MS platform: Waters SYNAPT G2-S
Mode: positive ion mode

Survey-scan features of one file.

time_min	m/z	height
10.08	375.149	5.3e2
10.10	426.932	5.9e2
10.11	558.931	1.0e3
10.11	136.931	7.6e2
10.11	168.980	7.2e2
10.11	342.996	6.1e2
10.13	186.991	2.0e3
10.13	845.005	2.0e3
10.13	328.957	1.9e3
10.13	433.990	1.7e3
10.13	317.017	1.4e3
10.13	361.007	1.3e3
10.13	441.979	1.3e3
10.13	393.982	1.2e3
10.13	326.993	1.1e3
10.13	318.997	9.2e2
10.13	201.955	5.0e2
10.15	539.137	2.1e3
10.15	542.953	1.4e3
10.15	124.991	1.2e3
10.15	734.977	1.0e3
10.15	731.163	6.9e2
10.15	674.953	5.8e2
10.15	540.987	5.4e2
10.15	386.985	5.0e2
10.17	426.003	2.2e3
10.17	427.001	1.5e3
10.17	753.137	1.0e3
10.17	273.044	8.8e2
10.17	436.985	5.7e2
10.17	129.019	5.4e2
10.18	290.144	2.0e3
10.18	658.972	1.9e3
10.18	532.999	1.2e3
10.18	329.990	9.7e2
10.18	437.984	9.0e2
10.18	180.102	8.3e2
10.18	599.054	7.9e2
10.18	641.001	7.3e2
10.18	240.041	6.5e2
10.18	437.488	6.2e2
10.18	466.952	6.1e2
10.20	141.040	2.2e3
10.20	239.040	2.2e3
10.20	740.973	2.2e3
10.20	143.030	2.1e3
10.20	719.000	2.0e3
10.20	311.170	2.0e3
10.20	429.499	1.9e3
10.20	525.513	1.7e3
10.20	109.013	1.7e3
10.20	195.013	1.7e3
10.20	176.019	1.6e3
10.20	525.011	1.5e3
10.20	126.021	1.5e3
10.20	430.498	1.4e3
10.20	410.989	1.4e3
10.20	297.995	1.4e3
10.20	127.024	1.3e3
10.20	195.050	1.2e3
10.20	327.019	1.2e3
10.20	418.013	1.2e3
10.20	148.024	1.1e3
10.20	192.014	1.1e3
10.20	210.024	1.1e3
10.20	633.006	1.1e3
10.20	170.034	1.1e3
10.20	274.041	1.0e3
10.20	283.029	9.9e2
10.20	322.001	9.8e2
10.20	186.031	9.4e2
10.20	241.103	9.0e2
10.20	215.003	8.9e2
10.20	125.008	8.3e2
10.20	535.998	8.0e2
10.20	196.992	7.8e2
10.20	643.106	7.7e2
10.20	168.032	7.4e2
10.20	339.003	7.2e2
10.20	411.989	7.0e2
10.20	505.124	6.9e2
10.20	149.026	6.7e2
10.20	185.041	6.3e2
10.20	110.060	6.3e2
10.20	432.997	6.2e2
10.20	323.000	6.1e2
10.20	212.040	5.9e2
10.20	753.127	5.9e2
10.20	477.986	5.9e2
10.20	756.953	5.6e2
10.20	214.036	5.6e2
10.20	489.021	5.5e2
10.20	412.986	5.5e2
10.20	152.019	5.2e2
10.20	646.989	5.1e2
10.22	101.008	1.6e3
10.22	505.006	1.4e3
10.22	169.045	1.4e3
10.22	213.036	1.2e3
10.22	257.013	1.2e3
